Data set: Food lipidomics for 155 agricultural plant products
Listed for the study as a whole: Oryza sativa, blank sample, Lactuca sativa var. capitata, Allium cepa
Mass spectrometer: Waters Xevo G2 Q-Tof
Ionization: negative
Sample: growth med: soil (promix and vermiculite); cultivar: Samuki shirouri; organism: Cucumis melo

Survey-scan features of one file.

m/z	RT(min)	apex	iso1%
800.5447	5.17	6.6e2	-
987.5208	5.17	6.3e2	-
691.4357	5.17	3.3e2	-
1037.5114	5.17	2.8e2	-
670.4618	5.17	2.7e2	-
878.6274	5.18	5.8e2	-
670.4543	5.18	4.4e2	-
961.4768	5.18	3.9e2	64
988.7294	5.18	3.3e2	-
855.6017	5.18	2.4e2	-
842.5871	5.18	6.7e2	-
543.4605	5.18	4.3e2	-
533.4501	5.18	3.7e2	-
830.5924	5.18	3.3e2	73
255.8206	5.18	3.0e2	-
1038.5221	5.18	2.3e2	-
1083.4832	5.19	6.6e2	-
1014.5306	5.19	4.1e2	-
859.6385	5.19	3.4e2	-
803.5662	5.19	2.6e2	-
875.6527	5.19	2.4e2	-
1084.5107	5.19	5.6e2	-
973.7101	5.19	5.1e2	-
671.4586	5.19	4.8e2	-
988.5186	5.19	4.7e2	-
873.6443	5.19	3.3e2	-
973.5285	5.19	3.3e2	62
695.4705	5.19	2.1e2	-
199.8053	5.19	6.3e2	-
653.5890	5.19	4.5e2	-
856.6526	5.19	3.9e2	-
828.5695	5.19	3.6e2	-
652.5883	5.20	5.6e2	-
1085.4986	5.20	3.9e2	-
1009.5399	5.20	3.1e2	-
1076.7041	5.20	2.9e2	-
221.8430	5.22	4.5e2	-
257.8188	5.22	3.7e2	-
1044.5711	5.22	3.2e2	-
962.5305	5.22	3.1e2	-
1027.5570	5.22	3.1e2	-
983.5209	5.24	7.0e2	-
221.8462	5.24	4.6e2	-
134.8941	5.24	4.3e2	-
993.5519	5.24	3.3e2	-
1017.5392	5.24	2.5e2	-
959.5349	5.24	2.0e2	-
219.8460	5.26	6.4e2	-
985.5404	5.26	6.0e2	-
1038.4531	5.26	5.7e2	-
1028.4292	5.26	3.7e2	-
1027.4343	5.26	3.6e2	-
1072.3827	5.26	2.3e2	-
1124.4821	5.26	2.2e2	-
996.5445	5.28	6.2e2	-
1005.5591	5.28	4.1e2	-
935.5187	5.28	4.1e2	-
1016.5555	5.28	3.8e2	-
1096.4761	5.28	3.1e2	-
134.8988	5.28	2.9e2	-
1056.5444	5.30	5.9e2	-
931.4983	5.30	4.9e2	-
961.5527	5.30	4.0e2	-
1069.3630	5.30	3.7e2	-
1071.3847	5.32	7.1e2	-
1033.5456	5.32	6.6e2	-
1022.5141	5.32	6.5e2	-
1021.5434	5.32	6.5e2	-
1008.5490	5.32	5.7e2	-
1080.4148	5.32	4.5e2	-
1032.5548	5.32	4.2e2	-
986.5463	5.32	3.6e2	-
1018.5621	5.32	3.0e2	69
1073.3731	5.32	2.8e2	-
318.7131	5.32	2.7e2	-
1075.5961	5.32	2.4e2	-
137.0084	5.32	2.0e2	-
1015.5501	5.35	6.3e2	-
1002.5541	5.35	4.0e2	-
1029.5669	5.35	3.6e2	69
1014.5580	5.35	3.5e2	-
322.7165	5.35	3.4e2	-
1010.5555	5.35	2.8e2	-
995.5660	5.36	4.7e2	-
1061.5683	5.36	3.3e2	-
693.4585	5.38	4.2e2	-
694.4431	5.38	3.6e2	-
144.8818	5.39	4.4e2	-
1012.5819	5.39	2.8e2	-
769.5880	5.41	3.0e2	-
968.5235	5.41	2.2e2	-
844.5986	5.41	4.0e2	-
162.8390	5.41	2.7e2	-
299.1991	5.41	2.5e2	-
221.8445	5.42	5.4e2	-
547.4646	5.42	5.1e2	-
1014.5467	5.42	2.7e2	-
671.4665	5.43	5.2e2	-
691.4309	5.43	4.1e2	52
800.5421	5.43	3.6e2	-
